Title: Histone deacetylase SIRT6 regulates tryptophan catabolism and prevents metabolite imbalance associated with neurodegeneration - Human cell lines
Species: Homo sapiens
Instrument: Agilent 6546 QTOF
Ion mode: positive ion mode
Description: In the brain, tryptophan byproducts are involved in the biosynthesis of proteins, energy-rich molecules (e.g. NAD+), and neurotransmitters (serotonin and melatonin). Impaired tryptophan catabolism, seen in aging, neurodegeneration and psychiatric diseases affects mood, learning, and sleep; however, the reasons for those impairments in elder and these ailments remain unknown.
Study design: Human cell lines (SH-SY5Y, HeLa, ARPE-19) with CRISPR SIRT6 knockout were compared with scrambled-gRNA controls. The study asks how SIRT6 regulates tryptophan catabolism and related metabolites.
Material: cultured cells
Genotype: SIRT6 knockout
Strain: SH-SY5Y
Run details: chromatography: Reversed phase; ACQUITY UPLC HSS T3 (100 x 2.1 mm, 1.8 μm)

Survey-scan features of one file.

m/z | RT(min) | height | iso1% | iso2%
350.232 | 14.02 | 5.6e4 | - | -
257.147 | 14.02 | 4.6e4 | - | -
305.174 | 14.02 | 2.6e4 | - | -
223.169 | 14.02 | 1.6e4 | - | -
374.253 | 14.04 | 3.6e4 | 26 | -
351.177 | 14.04 | 2.8e4 | - | -
266.211 | 14.06 | 1.4e5 | 22 | -
221.153 | 14.06 | 2.5e4 | 25 | -
238.180 | 14.06 | 2.1e4 | - | -
788.540 | 14.08 | 1.6e4 | - | -
791.560 | 14.10 | 7.4e4 | - | -
195.174 | 14.10 | 4.1e4 | - | -
211.169 | 14.10 | 1.7e4 | - | -
352.230 | 14.14 | 7.9e4 | 25 | -
204.138 | 14.14 | 7.8e4 | - | -
249.184 | 14.14 | 5.2e4 | - | -
336.310 | 14.16 | 5.5e4 | - | -
436.394 | 14.19 | 4.5e4 | - | -
338.266 | 14.19 | 4.3e4 | - | -
853.471 | 14.19 | 2.3e4 | 57 | -
848.514 | 14.19 | 2.1e4 | 58 | -
455.344 | 14.19 | 1.8e4 | - | -
235.132 | 14.19 | 1.6e4 | - | -
316.284 | 14.21 | 2.4e4 | - | -
322.271 | 14.23 | 2.5e4 | - | -
209.153 | 14.23 | 2.5e4 | - | -
804.482 | 14.25 | 3.4e4 | 55 | -
809.443 | 14.25 | 2.6e4 | 62 | -
484.383 | 14.25 | 1.9e4 | - | -
758.494 | 14.25 | 1.7e4 | - | -
294.205 | 14.27 | 4.5e4 | - | -
904.588 | 14.27 | 1.8e4 | - | -
59.060 | 14.29 | 5.4e4 | - | -
760.461 | 14.29 | 4.0e4 | 49 | -
765.416 | 14.29 | 3.2e4 | 44 | -
176.139 | 14.29 | 2.4e4 | - | -
440.357 | 14.29 | 1.9e4 | - | -
445.312 | 14.31 | 2.5e4 | 31 | -
340.393 | 14.31 | 2.2e4 | 31 | -
156.042 | 14.33 | 8.7e4 | - | -
401.286 | 14.33 | 4.5e4 | - | -
716.435 | 14.33 | 4.0e4 | 44 | -
721.390 | 14.33 | 3.0e4 | 41 | -
396.331 | 14.33 | 1.9e4 | - | -
365.135 | 14.35 | 4.3e4 | - | -
388.211 | 14.35 | 2.5e4 | - | -
672.409 | 14.37 | 3.2e4 | 44 | -
677.364 | 14.37 | 2.7e4 | 34 | -
177.134 | 14.37 | 2.3e4 | - | -
292.284 | 14.39 | 4.4e4 | - | -
421.231 | 14.39 | 2.7e4 | - | -
247.226 | 14.39 | 2.5e4 | - | -
444.307 | 14.39 | 2.5e4 | - | -
399.250 | 14.39 | 1.8e4 | - | -
264.253 | 14.39 | 1.7e4 | - | -
277.179 | 14.41 | 1.3e5 | - | -
262.143 | 14.41 | 4.6e4 | - | -
633.338 | 14.41 | 2.3e4 | - | -
628.383 | 14.41 | 1.9e4 | 43 | -
405.260 | 14.44 | 2.0e4 | - | -
361.234 | 14.46 | 5.2e4 | 25 | -
384.310 | 14.46 | 4.6e4 | 27 | -
317.208 | 14.48 | 3.7e4 | - | -
358.201 | 14.50 | 2.8e4 | - | -
199.169 | 14.52 | 2.0e4 | - | -
335.218 | 14.52 | 1.7e4 | - | -
213.148 | 14.56 | 1.3e5 | - | -
297.145 | 14.56 | 7.1e4 | - | -
367.208 | 14.56 | 1.9e4 | - | -
162.907 | 14.60 | 3.8e4 | - | -
326.268 | 14.60 | 3.2e4 | - | -
303.192 | 14.60 | 2.1e4 | - | -
298.237 | 14.60 | 1.9e4 | - | -
389.111 | 14.62 | 7.3e4 | 34 | -
434.168 | 14.62 | 3.7e4 | - | -
195.174 | 14.62 | 2.3e4 | - | -
786.523 | 14.62 | 1.7e4 | - | -
383.203 | 14.64 | 1.0e5 | - | -
406.279 | 14.64 | 5.1e4 | - | -
782.493 | 14.64 | 2.6e4 | - | -
283.224 | 14.67 | 4.3e4 | 21 | -
327.250 | 14.69 | 3.2e4 | - | -
806.491 | 14.69 | 2.8e4 | - | -
840.572 | 14.69 | 1.9e4 | 57 | -
851.463 | 14.69 | 1.6e4 | - | -
212.143 | 14.71 | 1.1e5 | - | -
812.539 | 14.71 | 8.5e4 | 48 | 16
291.229 | 14.71 | 7.7e4 | 17 | -
314.305 | 14.71 | 6.5e4 | 24 | -
784.510 | 14.71 | 5.8e4 | 46 | -
725.507 | 14.71 | 5.6e4 | - | -
185.114 | 14.71 | 4.4e4 | - | -
248.200 | 14.71 | 4.3e4 | 21 | -
720.551 | 14.71 | 4.2e4 | 41 | -
760.582 | 14.71 | 4.2e4 | 44 | -
330.072 | 14.71 | 4.1e4 | 17 | -
829.481 | 14.71 | 3.9e4 | 55 | 26
103.955 | 14.71 | 3.7e4 | - | -
909.544 | 14.71 | 3.5e4 | 58 | 20
718.536 | 14.71 | 3.2e4 | 50 | -
813.682 | 14.71 | 3.0e4 | 59 | -
269.247 | 14.71 | 2.9e4 | - | -
834.521 | 14.71 | 2.8e4 | - | -
760.510 | 14.71 | 2.8e4 | - | -
79.989 | 14.71 | 2.7e4 | - | -
816.645 | 14.71 | 2.2e4 | 74 | -
801.682 | 14.71 | 2.1e4 | 53 | -
788.613 | 14.71 | 2.0e4 | - | -
748.582 | 14.71 | 1.9e4 | - | -
286.273 | 14.71 | 1.8e4 | - | -
105.953 | 14.71 | 1.7e4 | - | -
790.626 | 14.71 | 1.7e4 | - | -
803.466 | 14.71 | 1.7e4 | - | -
771.492 | 14.71 | 1.6e4 | - | -
317.114 | 14.73 | 3.6e4 | - | -
205.085 | 14.73 | 2.5e4 | - | -
149.023 | 14.73 | 2.4e4 | - | -
744.551 | 14.73 | 1.6e4 | 66 | -
60.050 | 14.75 | 1.7e4 | - | -
305.171 | 14.77 | 1.8e4 | - | -
368.424 | 14.79 | 7.0e4 | 23 | -
384.310 | 14.81 | 2.0e4 | - | -
361.234 | 14.81 | 2.0e4 | - | -
542.425 | 14.81 | 1.9e4 | - | -
498.399 | 14.85 | 2.5e4 | 31 | -
503.354 | 14.85 | 1.8e4 | - | -
321.166 | 14.87 | 1.9e4 | - | -
459.328 | 14.90 | 2.6e4 | 28 | -
454.372 | 14.90 | 2.1e4 | 32 | -
415.302 | 14.92 | 3.8e4 | 27 | -
132.003 | 14.92 | 1.7e4 | - | -
173.078 | 14.94 | 4.2e4 | - | -
907.347 | 15.00 | 4.4e4 | 60 | 20
228.232 | 15.00 | 1.6e4 | - | -
80.948 | 15.02 | 6.2e4 | - | -
930.423 | 15.02 | 2.8e4 | 62 | 24
375.321 | 15.02 | 2.1e4 | - | -
747.489 | 15.04 | 2.9e4 | 47 | -
726.511 | 15.04 | 2.6e4 | - | -
82.945 | 15.04 | 2.0e4 | - | -
319.224 | 15.04 | 1.9e4 | - | -
283.224 | 15.06 | 5.0e4 | 19 | -
414.182 | 15.06 | 2.1e4 | - | -
333.205 | 15.08 | 2.2e4 | - | -
378.263 | 15.10 | 1.4e5 | 28 | -
355.187 | 15.10 | 7.5e4 | 23 | -
371.161 | 15.10 | 1.8e4 | - | -
342.299 | 15.12 | 1.9e4 | - | -
700.555 | 15.12 | 1.7e4 | 48 | -
371.276 | 15.15 | 3.0e4 | - | -
402.285 | 15.17 | 2.1e4 | - | -
352.245 | 15.21 | 3.1e4 | - | -
375.321 | 15.21 | 2.1e4 | - | -
368.218 | 15.21 | 1.6e4 | - | -
228.232 | 15.25 | 2.1e4 | - | -
952.575 | 15.27 | 2.3e4 | 57 | -
957.531 | 15.27 | 2.1e4 | 58 | -
931.734 | 15.27 | 1.6e4 | - | -
908.550 | 15.29 | 3.5e4 | - | -
913.505 | 15.29 | 2.9e4 | 72 | 24
696.648 | 15.29 | 2.7e4 | 48 | -
441.187 | 15.31 | 1.1e5 | 22 | -
403.232 | 15.31 | 7.3e4 | - | -
864.523 | 15.33 | 4.0e4 | 61 | 22
869.479 | 15.33 | 3.7e4 | 55 | -
689.522 | 15.35 | 4.0e4 | - | -
820.497 | 15.38 | 4.2e4 | 48 | 18
825.452 | 15.38 | 4.0e4 | 58 | 24
732.545 | 15.38 | 3.3e4 | 46 | -
737.500 | 15.38 | 2.7e4 | 46 | -
656.529 | 15.38 | 2.6e4 | 45 | -
776.471 | 15.40 | 3.1e4 | 49 | -
313.213 | 15.40 | 1.9e4 | - | -
443.297 | 15.40 | 1.6e4 | - | -
309.203 | 15.42 | 6.0e4 | - | -
701.408 | 15.42 | 5.6e4 | 47 | -
332.279 | 15.42 | 4.7e4 | - | -
781.427 | 15.42 | 3.4e4 | 52 | -
399.271 | 15.42 | 1.7e4 | - | -
688.519 | 15.44 | 8.7e4 | - | -
693.474 | 15.44 | 6.9e4 | 39 | -
737.401 | 15.44 | 2.8e4 | 57 | -
722.505 | 15.44 | 2.2e4 | - | -
732.445 | 15.44 | 2.1e4 | 54 | -
693.374 | 15.46 | 2.2e4 | 46 | -
200.201 | 15.46 | 1.7e4 | - | -
649.448 | 15.48 | 1.2e5 | 40 | 10
672.524 | 15.48 | 3.0e4 | 44 | -
665.422 | 15.48 | 2.5e4 | 38 | -
337.142 | 15.48 | 2.3e4 | - | -
628.498 | 15.54 | 5.4e4 | 34 | -
621.396 | 15.54 | 3.7e4 | 34 | 17
584.472 | 15.56 | 8.0e4 | 38 | 10
577.370 | 15.56 | 5.1e4 | 30 | 13
363.250 | 15.56 | 2.2e4 | 26 | -
354.276 | 15.56 | 2.0e4 | - | -
490.321 | 15.56 | 1.6e4 | - | -
540.446 | 15.61 | 1.3e5 | 33 | -
533.344 | 15.63 | 5.1e4 | 32 | -
363.309 | 15.63 | 4.3e4 | - | -
320.315 | 15.63 | 2.9e4 | 24 | -
489.318 | 15.65 | 6.0e4 | - | -
612.503 | 15.65 | 3.3e4 | 40 | -
309.203 | 15.65 | 3.0e4 | - | -
445.291 | 15.69 | 3.8e4 | 27 | -
401.265 | 15.69 | 3.6e4 | 24 | -
319.283 | 15.69 | 2.2e4 | - | -
485.111 | 15.75 | 1.4e5 | 43 | 29
508.187 | 15.75 | 5.3e4 | 47 | -
501.085 | 15.75 | 3.8e4 | - | -
429.260 | 15.79 | 2.5e4 | - | -
452.336 | 15.79 | 1.7e4 | - | -
633.149 | 15.81 | 9.5e4 | 62 | 47
656.224 | 15.81 | 8.3e4 | 66 | 44
649.123 | 15.81 | 5.2e4 | 55 | 45
628.193 | 15.81 | 3.5e4 | 60 | 40
934.877 | 15.81 | 2.6e4 | - | -
687.440 | 15.83 | 3.0e4 | - | -
336.310 | 15.88 | 1.2e5 | 22 | -
365.345 | 15.88 | 7.4e4 | - | -
320.315 | 15.88 | 5.5e4 | 21 | -
292.284 | 15.88 | 3.3e4 | - | -
959.684 | 15.88 | 3.2e4 | 78 | -
357.239 | 15.88 | 3.0e4 | - | -
275.258 | 15.88 | 2.0e4 | - | -
413.286 | 15.90 | 2.4e4 | - | -
680.478 | 15.92 | 5.7e4 | 45 | -
568.477 | 15.92 | 4.5e4 | 37 | -
457.312 | 15.92 | 2.6e4 | - | -
501.339 | 15.92 | 2.2e4 | - | -
573.432 | 15.92 | 1.7e4 | - | -
935.880 | 15.92 | 1.7e4 | - | -
415.041 | 15.92 | 1.6e4 | - | -
686.437 | 15.94 | 1.1e5 | - | -
682.361 | 15.96 | 3.2e4 | - | -
659.285 | 15.96 | 3.2e4 | - | -
427.244 | 15.98 | 2.3e4 | - | -
450.320 | 15.98 | 1.9e4 | - | -
746.561 | 16.04 | 5.2e4 | 46 | -
751.516 | 16.04 | 3.7e4 | 46 | -
702.534 | 16.09 | 1.3e5 | 45 | 12
730.565 | 16.09 | 1.7e4 | 74 | -
707.490 | 16.11 | 8.7e4 | - | -
790.586 | 16.15 | 1.9e4 | 50 | -
505.349 | 16.19 | 9.4e4 | 33 | 9
456.367 | 16.19 | 7.9e4 | 33 | -
524.451 | 16.19 | 5.4e4 | 32 | -
500.394 | 16.19 | 4.9e4 | 36 | -
529.406 | 16.19 | 2.8e4 | 36 | -
412.341 | 16.21 | 1.4e5 | 29 | 6
484.399 | 16.21 | 9.3e4 | 36 | -
598.487 | 16.21 | 8.7e4 | - | -
396.346 | 16.21 | 8.1e4 | 32 | -
368.315 | 16.21 | 7.7e4 | 28 | -
433.270 | 16.21 | 4.7e4 | 27 | -
577.418 | 16.21 | 3.1e4 | - | -
389.244 | 16.21 | 2.6e4 | 33 | -
723.464 | 16.23 | 2.3e4 | 44 | -
547.359 | 16.25 | 8.1e4 | - | -
679.437 | 16.27 | 4.2e4 | 41 | 16
686.540 | 16.27 | 2.9e4 | - | -
504.336 | 16.27 | 2.7e4 | - | -
311.255 | 16.29 | 1.4e5 | 19 | -
395.355 | 16.29 | 1.2e5 | - | -
379.360 | 16.29 | 9.5e4 | 15 | -
445.339 | 16.29 | 7.2e4 | - | -
377.325 | 16.29 | 6.0e4 | 23 | -
371.255 | 16.29 | 4.8e4 | - | -
334.331 | 16.29 | 3.9e4 | 22 | -
333.299 | 16.29 | 3.1e4 | - | -
151.096 | 16.29 | 2.5e4 | - | -
615.485 | 16.32 | 1.4e5 | 22 | -
635.411 | 16.32 | 5.6e4 | 36 | -
642.513 | 16.32 | 5.5e4 | 37 | -
591.385 | 16.36 | 7.4e4 | 30 | -
599.490 | 16.36 | 3.0e4 | - | -
548.363 | 16.40 | 2.5e4 | - | -
503.333 | 16.42 | 9.2e4 | - | -
467.412 | 16.44 | 1.0e5 | 20 | -
459.307 | 16.44 | 7.0e4 | 24 | -
415.281 | 16.44 | 6.9e4 | 24 | -
424.389 | 16.44 | 2.7e4 | - | -
396.357 | 16.44 | 2.2e4 | - | -
450.414 | 16.44 | 1.8e4 | - | -
406.388 | 16.44 | 1.7e4 | - | -
480.424 | 16.46 | 5.2e4 | 31 | -
485.380 | 16.46 | 4.8e4 | 33 | -
508.456 | 16.46 | 1.9e4 | 38 | -
425.286 | 16.50 | 5.0e4 | 20 | -
417.296 | 16.50 | 3.6e4 | - | -
226.951 | 16.50 | 3.5e4 | - | -
461.322 | 16.50 | 2.6e4 | - | -
440.375 | 16.50 | 2.5e4 | - | -
937.743 | 16.50 | 2.2e4 | 63 | -
885.710 | 16.50 | 2.0e4 | 63 | -
448.362 | 16.50 | 1.9e4 | - | -
890.774 | 16.50 | 1.8e4 | - | -
889.744 | 16.52 | 9.9e4 | 61 | 21
941.775 | 16.52 | 6.1e4 | 60 | 25
730.243 | 16.52 | 5.6e4 | 63 | 45
707.167 | 16.52 | 5.6e4 | 56 | 48
841.687 | 16.52 | 5.3e4 | - | -
909.712 | 16.52 | 3.3e4 | 60 | -
702.212 | 16.52 | 2.5e4 | 65 | 52
869.716 | 16.52 | 2.0e4 | 55 | -
843.698 | 16.52 | 1.9e4 | 46 | -
887.727 | 16.52 | 1.7e4 | 55 | -
935.728 | 16.52 | 1.6e4 | 74 | -
911.727 | 16.55 | 3.4e4 | 60 | -
867.702 | 16.55 | 3.0e4 | - | -
723.141 | 16.55 | 2.7e4 | 53 | 51
373.270 | 16.55 | 2.4e4 | - | -
883.694 | 16.55 | 2.2e4 | 61 | -
913.742 | 16.55 | 2.2e4 | 54 | -
881.681 | 16.55 | 1.7e4 | 59 | -
548.466 | 16.63 | 1.6e4 | 51 | -
391.283 | 16.67 | 7.6e4 | 23 | -
464.372 | 16.67 | 4.7e4 | 31 | 17
429.239 | 16.67 | 3.2e4 | 31 | -
803.541 | 16.67 | 2.8e4 | 63 | -
687.566 | 16.71 | 2.1e4 | - | -
255.933 | 16.73 | 1.6e4 | - | -
270.278 | 16.75 | 5.0e4 | - | -
842.690 | 16.75 | 2.9e4 | - | -
441.354 | 16.77 | 3.0e4 | 28 | -
464.429 | 16.77 | 2.1e4 | 37 | -
868.706 | 16.80 | 2.0e4 | - | -
393.296 | 16.82 | 1.2e5 | 28 | -
416.372 | 16.82 | 5.6e4 | 33 | -
760.577 | 16.82 | 2.2e4 | 47 | -
716.550 | 16.86 | 5.4e4 | 43 | 13
129.987 | 16.88 | 6.6e4 | - | -
265.962 | 16.88 | 2.8e4 | - | -
672.524 | 16.90 | 9.4e4 | 39 | 11
559.130 | 16.90 | 6.3e4 | 55 | 36
677.479 | 16.90 | 6.0e4 | 39 | 11
582.206 | 16.90 | 5.9e4 | 55 | 36
575.103 | 16.90 | 2.0e4 | - | -
628.498 | 16.94 | 1.4e5 | 41 | 10
633.453 | 16.94 | 1.1e5 | 36 | 9
649.428 | 16.94 | 2.3e4 | - | -
605.401 | 16.96 | 3.1e4 | 39 | 16
197.974 | 16.96 | 1.6e4 | - | -
561.375 | 17.00 | 4.0e4 | 34 | 17
364.341 | 17.03 | 7.9e4 | - | -
325.271 | 17.03 | 5.3e4 | 26 | -
517.349 | 17.03 | 4.3e4 | 31 | 14
429.296 | 17.03 | 3.6e4 | 29 | -
464.430 | 17.03 | 2.9e4 | 38 | -
391.341 | 17.03 | 1.9e4 | - | -
473.323 | 17.05 | 3.2e4 | 33 | 15
385.270 | 17.05 | 2.0e4 | - | -
765.527 | 17.07 | 1.9e4 | - | -
764.572 | 17.11 | 3.6e4 | 55 | -
744.581 | 17.11 | 1.7e4 | 64 | -
763.515 | 17.13 | 8.2e4 | 53 | -
700.555 | 17.13 | 4.4e4 | 47 | 14
693.453 | 17.13 | 1.9e4 | - | -
656.529 | 17.17 | 1.0e5 | 44 | 12
420.403 | 17.17 | 6.6e4 | 27 | -
304.299 | 17.19 | 4.1e4 | 27 | -
130.159 | 17.21 | 1.1e5 | - | -
171.185 | 17.21 | 7.0e4 | 12 | -
467.412 | 17.21 | 5.1e4 | - | -
877.759 | 17.21 | 2.0e4 | 69 | -
602.570 | 17.23 | 1.2e5 | 46 | 13
554.461 | 17.23 | 9.1e4 | 34 | 9
598.487 | 17.23 | 5.8e4 | 37 | 12
186.221 | 17.23 | 4.5e4 | 15 | -
516.424 | 17.23 | 3.3e4 | 38 | -
732.223 | 17.23 | 1.8e4 | 64 | -
964.851 | 17.26 | 1.1e5 | 72 | 27
890.776 | 17.26 | 1.0e5 | 62 | -
710.642 | 17.26 | 9.3e4 | 53 | 25
932.788 | 17.26 | 8.7e4 | 61 | -
934.802 | 17.26 | 7.7e4 | 63 | -
892.792 | 17.26 | 7.7e4 | 53 | 22
936.818 | 17.26 | 5.6e4 | 55 | -
906.772 | 17.26 | 5.3e4 | 59 | -
348.346 | 17.26 | 5.2e4 | 29 | -
960.818 | 17.26 | 5.0e4 | 62 | -
908.787 | 17.26 | 4.7e4 | 52 | -
489.356 | 17.26 | 4.6e4 | 28 | -
127.099 | 17.26 | 4.5e4 | - | -
910.802 | 17.26 | 4.4e4 | 58 | -
958.803 | 17.26 | 3.9e4 | 74 | -
642.513 | 17.26 | 3.8e4 | 38 | -
91.123 | 17.26 | 3.6e4 | - | -
237.053 | 17.26 | 3.5e4 | - | -
930.773 | 17.26 | 3.4e4 | 70 | -
740.673 | 17.26 | 3.3e4 | 52 | -
766.689 | 17.26 | 3.2e4 | 53 | 28
284.206 | 17.26 | 2.9e4 | - | -
754.653 | 17.26 | 2.8e4 | 54 | -
768.668 | 17.26 | 2.6e4 | 50 | -
838.746 | 17.26 | 2.6e4 | 57 | -
918.808 | 17.26 | 2.6e4 | 62 | 37
748.583 | 17.26 | 2.3e4 | 48 | -
951.823 | 17.26 | 2.2e4 | 77 | -
976.814 | 17.26 | 2.2e4 | 70 | -
